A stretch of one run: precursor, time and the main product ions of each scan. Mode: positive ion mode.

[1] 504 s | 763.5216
large [>15%]: m/z 101.0426
small [<15%]: m/z 760.6076, 102.0460, 104.0799, 102.0989, 502.4042, 498.3790, 761.6164, 706.6004, 236.1320, 100.0843, 761.5038, 495.2569, 607.4020, 133.9926, 537.3999, 97.0490, 124.0600

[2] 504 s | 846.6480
large [>15%]: m/z 846.6497
small [<15%]: m/z 735.3922, 184.9587, 105.0426, 182.1056, 685.4404, 346.9708, 184.0861, 321.1513, 844.6404, 183.1759

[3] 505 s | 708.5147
large [>15%]: m/z 607.3912, 551.3270, 495.2628, 663.4547, 608.3942, 664.4581, 552.3303, 496.2672
small [<15%]: m/z 439.1982, 609.3979, 665.4612, 553.3328, 440.2008, 497.2690, 708.5139

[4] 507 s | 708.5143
large [>15%]: m/z 551.3267, 607.3904, 495.2629, 663.4552, 608.3944, 664.4591, 552.3306, 496.2652
small [<15%]: m/z 439.1990, 609.3990, 665.4601, 553.3361, 497.2678, 440.2012

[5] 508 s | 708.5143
large [>15%]: m/z 607.3907, 551.3271, 495.2629, 663.4551, 608.3947, 552.3295, 664.4587, 496.2656
small [<15%]: m/z 439.1990, 609.3979, 665.4628, 553.3329, 497.2689, 440.2002

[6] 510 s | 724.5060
large [>15%]: m/z 685.4374, 686.4410
small [<15%]: m/z 551.3263, 607.3901, 495.2628, 687.4439, 663.4531, 608.3938, 552.3301, 496.2652, 664.4573

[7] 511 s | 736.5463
large [>15%]: m/z 74.0642, 607.3890, 551.3269, 663.4544, 664.4543, 495.2654, 552.3264, 72.0489, 608.3992, 733.5537, 496.2665
small [<15%]: m/z 461.2000, 439.1984, 607.4808, 497.2762, 609.4037, 597.4841, 176.0461

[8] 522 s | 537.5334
large [>15%]: m/z 282.2665, 281.2813, 299.2919, 283.2683
small [<15%]: m/z 300.2984, 537.5264, 284.2728

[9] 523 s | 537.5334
large [>15%]: m/z 282.2663, 283.2682, 299.2927, 281.2819
small [<15%]: m/z 300.2966, 284.2773, 254.2368

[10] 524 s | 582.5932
large [>15%]: m/z 282.2661, 299.2935, 281.2832, 283.2701, 537.5333
small [<15%]: m/z 538.5358, 300.2979, 284.2720

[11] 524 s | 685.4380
large [>15%]: m/z 685.4406, 683.4393, 615.4960
small [<15%]: m/z 616.5002, 683.6038, 267.1114, 179.0500, 437.1837, 132.0781

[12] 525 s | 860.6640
large [>15%]: m/z 860.6658
small [<15%]: m/z 184.9582, 559.5146, 641.5007, 858.5574, 615.4996, 244.9264, 615.5887

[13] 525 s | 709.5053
large [>15%]: m/z 641.5118, 642.5165, 551.3253, 607.3930, 495.2615, 663.4521, 643.5184
small [<15%]: m/z 552.3346, 664.4572, 608.3875, 496.2672, 497.2602, 439.1960, 609.4007, 90.9480, 707.4893, 665.4570, 644.5287

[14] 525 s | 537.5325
large [>15%]: m/z 282.2663, 299.2929, 281.2805, 283.2686
small [<15%]: m/z 284.2788, 535.3029, 537.5357, 300.2985, 499.2682, 258.9492, 535.3875, 311.2848, 535.2524, 173.1213

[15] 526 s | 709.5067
large [>15%]: m/z 641.5133, 642.5163, 607.3887, 551.3253, 663.4555, 495.2647, 664.4581
small [<15%]: m/z 552.3284, 439.1987, 608.3925, 496.2693, 643.5172, 707.4872, 665.4600, 609.3951, 595.4670, 553.3305, 707.3654

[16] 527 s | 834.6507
large [>15%]: m/z 834.6454
small [<15%]: m/z 216.9051, 184.9606, 242.9225, 641.5159, 276.2511, 176.0424, 218.0661, 721.6362, 640.6262, 773.6656, 720.6243

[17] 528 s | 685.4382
large [>15%]: m/z 615.4973, 685.4391, 616.5022, 683.4393
small [<15%]: m/z 617.5036, 123.0150, 618.5082, 411.9007, 683.5397, 497.2637, 614.5493, 353.1492, 337.2667, 609.4058

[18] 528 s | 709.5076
large [>15%]: m/z 641.5123, 642.5151, 551.3298, 663.4586, 607.3922, 495.2626
small [<15%]: m/z 643.5222, 608.3936, 664.4584, 552.3367, 496.2722, 706.4951, 706.5620, 439.2036, 665.4588, 613.4862, 361.2620, 707.4902

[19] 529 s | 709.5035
large [>15%]: m/z 641.5123, 642.5148, 551.3254, 607.3889, 495.2603
small [<15%]: m/z 663.4547, 552.3284, 664.4600, 496.2722, 643.5176, 608.3971, 439.2036, 707.4163, 90.9468

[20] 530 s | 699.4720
large [>15%]: m/z 641.5137, 642.5145, 80.9168
small [<15%]: m/z 282.2641, 697.5886, 82.9124, 697.6490, 697.4412, 643.5058, 615.5088, 339.2777, 576.5068, 523.0172, 696.4326

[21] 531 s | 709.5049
large [>15%]: m/z 641.5128, 642.5165, 495.2630, 551.3265, 663.4517, 607.3937
small [<15%]: m/z 643.5189, 608.3933, 552.3308, 496.2634, 439.1945, 664.4611, 339.2776, 706.4920, 707.4965, 90.9460

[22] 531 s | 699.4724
large [>15%]: m/z 641.5125, 642.5128, 80.9166
small [<15%]: m/z 697.6641, 697.6017, 197.0584, 697.4387, 643.5115, 625.5217, 423.1936, 696.4793, 598.4845

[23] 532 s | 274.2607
large [>15%]: m/z 274.2610
small [<15%]: m/z 256.2506, 88.0463, 106.0581, 247.2683, 233.1186, 83.0541, 204.0769, 230.1201

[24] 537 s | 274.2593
large [>15%]: m/z 274.2587
small [<15%]: m/z 106.0596, 256.2531, 184.9582, 88.0451, 205.0474, 200.2195, 117.0456, 174.0830

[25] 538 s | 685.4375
large [>15%]: m/z 685.4365, 683.4350
small [<15%]: m/z 176.0433, 192.9900, 176.0098, 184.9606, 242.9168

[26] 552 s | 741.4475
large [>15%]: m/z 741.4460, 461.2001
small [<15%]: m/z 462.2007, 142.9253, 124.9115, 463.2060, 599.5052, 739.4253, 163.9874, 597.4838, 200.9328, 738.4924, 226.9350, 695.4584, 601.5127

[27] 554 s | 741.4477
large [>15%]: m/z 741.4466, 461.1992
small [<15%]: m/z 462.2039, 124.9115, 142.9236, 599.5021, 163.9867, 463.2048, 600.5054, 200.9321, 639.5006, 739.4301, 738.4961, 597.4840

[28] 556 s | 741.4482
large [>15%]: m/z 599.5027, 741.4467, 600.5062, 461.1986
small [<15%]: m/z 601.5072, 263.2220, 306.2658, 462.2018, 337.2631, 95.0566, 109.0742, 142.9237, 81.0395, 175.1268, 121.0734, 124.9122, 123.0907, 161.1102

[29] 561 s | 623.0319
large [>15%]: m/z 623.0323, 540.0035, 477.9825, 558.0137, 455.9826, 475.9895, 415.9673
small [<15%]: m/z 393.9626, 413.9687, 331.9425, 541.0079, 289.9309, 457.9786, 351.9503, 353.9439

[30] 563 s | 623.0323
large [>15%]: m/z 623.0317, 540.0034, 477.9829, 558.0145, 393.9630, 455.9839
small [<15%]: m/z 475.9902, 413.9707, 415.9642, 541.0087, 331.9446, 289.9283, 351.9492, 457.9783, 290.9127

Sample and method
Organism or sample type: Phylloporus arenicola
MS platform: impact HD
Sample: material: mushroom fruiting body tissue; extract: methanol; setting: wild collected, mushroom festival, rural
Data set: Mount Pisgah Mushrooms 2019 Samples
